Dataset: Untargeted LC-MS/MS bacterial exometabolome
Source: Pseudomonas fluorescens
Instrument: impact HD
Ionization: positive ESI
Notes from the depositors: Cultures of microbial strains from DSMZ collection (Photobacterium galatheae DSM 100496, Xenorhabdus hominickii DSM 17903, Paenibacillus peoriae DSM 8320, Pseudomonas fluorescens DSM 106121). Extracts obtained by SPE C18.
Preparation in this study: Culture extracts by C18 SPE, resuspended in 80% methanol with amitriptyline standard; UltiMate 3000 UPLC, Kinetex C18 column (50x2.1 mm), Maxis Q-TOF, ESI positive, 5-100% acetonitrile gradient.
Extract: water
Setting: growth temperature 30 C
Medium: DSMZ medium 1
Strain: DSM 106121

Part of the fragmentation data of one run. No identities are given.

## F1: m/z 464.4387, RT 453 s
strong (>30%): 256.2423
medium (5-30%): 95.0400 97.0542 104.9507 109.0550 121.0615 179.1512 184.8580 197.1609 198.1663 208.1835 209.1625 217.0189 226.1913 257.2448
weak (<5%): 81.0171 83.0358 123.0021 135.0819 136.0865 137.0959 177.0626 181.0526 195.0681 210.1951 235.1067 237.0945 255.0983 277.1206 293.1106 301.1573 301.1908 309.1194 405.2095 461.3786

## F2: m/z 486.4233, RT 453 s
strong (>30%): 486.4232
weak (<5%): 104.9471 176.0316 184.8575 484.4070

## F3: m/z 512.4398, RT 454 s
strong (>30%): 512.4399
weak (<5%): 104.9486 107.9222 121.0212 176.0388 179.0773 181.0544 184.8608 186.9673 189.0182 193.0572 209.0512 237.0862 243.0379 256.2403 265.1590 268.9840 277.1595 283.2523 351.1644 351.1970 365.1228 367.1642 369.2109 371.1968 498.1568 509.3109 510.2670 510.4258

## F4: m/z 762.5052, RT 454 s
strong (>30%): 762.5049
medium (5-30%): 120.9254 163.9763 167.9489 441.2282 506.2572 603.5364 625.5179 685.4396 723.4960 760.4875
weak (<5%): 102.0830 104.9495 185.9631 186.9654 198.9474 299.1812 301.1938 327.2164 413.1973 427.2183 442.2320 458.2620 459.2405 478.2254 480.2476 507.2668 514.4570 519.2583 604.5402 626.5250 686.4377 713.4131 719.4686 724.5005 759.5916

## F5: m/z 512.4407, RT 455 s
strong (>30%): 512.4408
weak (<5%): 104.9501 107.9231 162.8759 175.0021 181.0530 183.0312 184.8589 186.9702 231.1489 256.2421 266.8707 283.2464 291.1014 294.8705 299.1314 337.0999 351.1553 416.3078 427.3103 510.4315

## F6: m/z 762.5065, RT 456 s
strong (>30%): 762.5063
medium (5-30%): 120.9264 163.9760 167.9474 185.9619 441.2274 603.5345 625.5167 685.4413 723.4941 760.4891
weak (<5%): 102.0838 124.8979 138.9402 184.8627 198.9444 301.1936 327.2163 413.1973 415.2130 442.2285 478.2322 480.2395 481.2477 486.4294 506.2560 519.2600 520.2601 604.5444 626.5273 686.4443 713.4167 719.4657 724.5016 759.4165 759.6114

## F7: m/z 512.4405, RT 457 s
strong (>30%): 512.4403
weak (<5%): 104.9486 107.9269 123.0020 123.0765 124.9804 148.8910 160.9876 181.0546 184.8611 186.9669 190.9970 195.0695 207.0703 237.0917 239.1037 255.0982 256.2390 283.2512 293.1216 337.0890 510.4194

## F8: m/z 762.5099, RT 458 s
strong (>30%): 685.4401 760.4904 762.5080
medium (5-30%): 102.0827 120.9266 163.9762 167.9481 185.9619 441.2352 506.2564 603.5344 625.5192 626.5170 723.4947
weak (<5%): 100.0663 181.9888 186.9642 198.9465 327.2107 413.2014 415.2073 437.1888 463.2124 478.2298 480.2412 492.2416 497.2749 507.2647 519.2559 604.5381 686.4543 720.4712 724.5067 759.5564 759.6006 759.6407

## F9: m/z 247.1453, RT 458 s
strong (>30%): 124.0473 148.0515
medium (5-30%): 104.9484 107.0174 162.9621 165.0814 166.9759 184.8586 189.0816

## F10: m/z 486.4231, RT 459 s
strong (>30%): 486.4240
medium (5-30%): 104.9489
weak (<5%): 80.8960 123.0025 158.9993 162.0149 176.0287 181.0571 184.8618 186.9702 193.0530 219.0365 237.0855 255.1115 297.1494 325.1376 337.0868 339.1406 359.1715 442.9876

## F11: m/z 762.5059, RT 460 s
strong (>30%): 760.4921 762.5076
medium (5-30%): 102.0847 120.9262 163.9758 167.9480 185.9599 441.2353 603.5369 625.5167 685.4390 723.4957 759.5808
weak (<5%): 176.9606 184.8601 198.9468 237.0849 301.1942 313.1950 327.2189 337.0894 429.2222 459.2413 478.2242 480.2414 484.2776 494.2621 497.2679 506.2590 519.2484 626.5156 686.4487 717.4476 719.4594 720.4609 724.5076

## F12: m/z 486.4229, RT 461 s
strong (>30%): 486.4233
medium (5-30%): 104.9488 123.0026 162.0162 184.8574 313.1502
weak (<5%): 132.9475 175.0041 185.8583 186.9676 191.0026 195.0702 209.0510 251.1409 253.0855 321.1243 431.3508 432.3458

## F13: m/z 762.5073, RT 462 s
strong (>30%): 685.4385 762.5076
medium (5-30%): 102.0837 120.9261 163.9755 167.9485 185.9601 327.2110 413.1988 441.2306 497.2743 519.2557 603.5358 604.5411 625.5154 723.4978 760.4882
weak (<5%): 100.0667 124.8972 137.0216 181.0537 181.9910 184.8571 237.0887 253.1200 267.1034 301.1932 329.2334 442.2314 478.2174 480.2292 495.2736 626.5221 686.4350 719.4509 759.6130

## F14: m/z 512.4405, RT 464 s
strong (>30%): 512.4384
medium (5-30%): 80.9000 104.9496 123.0047 123.0781 141.0563 175.0019 176.0360 184.8599 186.9657 195.0729 235.1076 256.2444 267.1046 268.9850 271.0807 279.1062 283.2494 295.0952 331.1740 339.1258 381.1807 429.3092 431.0747 509.2582

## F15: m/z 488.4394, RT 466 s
strong (>30%): 488.4395
medium (5-30%): 184.8613 486.4263
weak (<5%): 71.9316 80.8938 104.9452 123.0033 132.9510 151.0391 160.9858 162.0174 173.0436 174.9996 176.0350 180.9283 186.9662 193.0600 207.1480 235.1094 323.1339 337.0878 347.1681 349.1798 359.2746 485.3647

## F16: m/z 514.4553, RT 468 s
strong (>30%): 514.4572
medium (5-30%): 186.9656 512.4465
weak (<5%): 104.9472 120.9443 123.0034 137.0179 139.0362 162.0165 165.0207 166.9823 175.0046 176.0357 184.8578 217.0805 235.1066 237.0861 251.1070 253.0956 256.2431 268.9803 275.1103 297.1153 325.1433 511.2780 511.4008 512.5007

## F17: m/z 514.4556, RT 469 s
strong (>30%): 514.4553
medium (5-30%): 104.9483 186.9667
weak (<5%): 123.0808 132.9502 137.0202 162.0188 176.0348 176.9819 181.0546 184.8580 188.9823 223.0713 255.0971 256.2406 266.8706 267.0971 268.9805 283.2453 333.1529 365.1325 425.2100 511.2455 511.2931 512.4484 512.5148

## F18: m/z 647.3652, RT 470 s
strong (>30%): 647.3652
medium (5-30%): 608.4194
weak (<5%): 104.9483 123.0019 132.9492 153.0146 174.9990 176.0362 181.0539 190.9995 195.0743 211.0674 223.0659 228.9559 266.8725 269.1166 295.1386 327.1262 329.1421 337.0920 361.2750 500.2558 505.2370 587.5418 609.4212 644.5720 645.3632 645.4037 645.4713 645.5410

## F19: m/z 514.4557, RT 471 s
strong (>30%): 514.4561
medium (5-30%): 104.9499 107.9224 175.0031 176.0345 183.0324 184.8586 186.9675 256.2422 268.9788 279.1061 283.2471 512.4437 512.5007
weak (<5%): 102.9694 122.9999 123.0752 146.9674 177.0186 181.0588 235.1085 271.0986 295.1315 511.2456 511.3343 511.4016

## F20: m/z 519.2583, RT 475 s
strong (>30%): 519.2574
weak (<5%): 80.8988 104.9493 123.0001 137.0209 162.0151 176.0326 184.8567 186.9659 209.0531 217.0188 237.0854 255.0990 265.9625 279.0993 359.1188 431.3185 437.1785 437.2497 444.3693 461.3505 516.4448 517.2673 517.3627 517.4720

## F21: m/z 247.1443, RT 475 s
strong (>30%): 124.0472
medium (5-30%): 80.8994 104.9503 125.0450 148.0518 165.0800 166.9781

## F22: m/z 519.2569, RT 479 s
strong (>30%): 519.2571
weak (<5%): 104.9476 122.9998 123.0803 132.9478 137.0212 146.9644 163.0040 169.0107 173.0469 175.0040 176.0350 181.0512 184.8583 186.9709 189.0205 205.0180 209.0498 235.0691 353.1506 385.1821 391.1978 435.1921 437.1844 444.3675 456.3820 463.2196 516.4673 517.2266 517.4470

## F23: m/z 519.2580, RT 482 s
strong (>30%): 519.2559
weak (<5%): 104.9494 138.0247 160.9841 162.0149 175.0041 176.0343 181.0540 183.0328 184.8562 186.9686 191.0034 223.0683 267.0978 277.1245 291.1036 293.1524 298.3297 311.1282 349.2554 407.1986 437.2046 444.3789 445.3203 446.3916 516.4637 517.3561 517.4798

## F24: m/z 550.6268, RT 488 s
strong (>30%): 550.6259
weak (<5%): 104.9488 123.0015 140.9368 160.9806 169.0117 175.0017 176.0346 181.0524 184.8587 186.9665 197.0478 223.0708 267.0984 279.0957 295.1318 298.3295 335.1620 383.1921 469.3317 491.3249 547.3346 548.6129

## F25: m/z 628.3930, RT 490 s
strong (>30%): 546.3852 547.3897
medium (5-30%): 104.9492 107.9221 132.9498 162.0155 223.0673 266.1316 281.1184 311.1309 313.1397 323.1346 380.9738 628.3898
weak (<5%): 160.9834 175.0001 177.0531 181.0527 186.9647 197.0450 237.0865 239.0550 244.9336

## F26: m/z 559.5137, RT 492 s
strong (>30%): 559.5137
weak (<5%): 80.8963 104.9479 123.0015 134.9634 161.9924 175.0056 177.0580 184.8545 186.9659 196.9672 197.0480 225.8395 239.1008 251.1009 255.0964 273.0727 281.1170 309.1194 310.9866 461.3171 486.4268 501.3863 519.2606 520.2615 557.3011 557.3795 557.4271 557.4905

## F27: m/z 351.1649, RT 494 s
strong (>30%): 104.9487 186.9668 349.1716
medium (5-30%): 176.0322 179.0360 180.0459 184.8595 193.0602 207.0801 209.0502 221.0872 235.1079 263.0659 269.1144 293.1252 295.1336 351.1635

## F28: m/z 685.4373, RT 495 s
strong (>30%): 685.4370

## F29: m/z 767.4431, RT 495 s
strong (>30%): 685.4370 686.4388
medium (5-30%): 102.0832 163.9767 687.4417
weak (<5%): 625.5197

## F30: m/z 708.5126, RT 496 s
strong (>30%): 495.2603 551.3250 552.3297 607.3881 608.3923 663.4530 664.4529
medium (5-30%): 104.9488 439.1921 440.1998 496.2617 609.3943 665.4607 705.4383
weak (<5%): 102.9667 120.9258 123.0018 153.0177 160.9828 163.9733 181.0503 186.9607 287.0680 449.2911 497.2707 546.3843 549.4793 550.4941 553.3298 559.5049 571.4736 606.3653 644.3738 669.4423 706.5212 708.5099
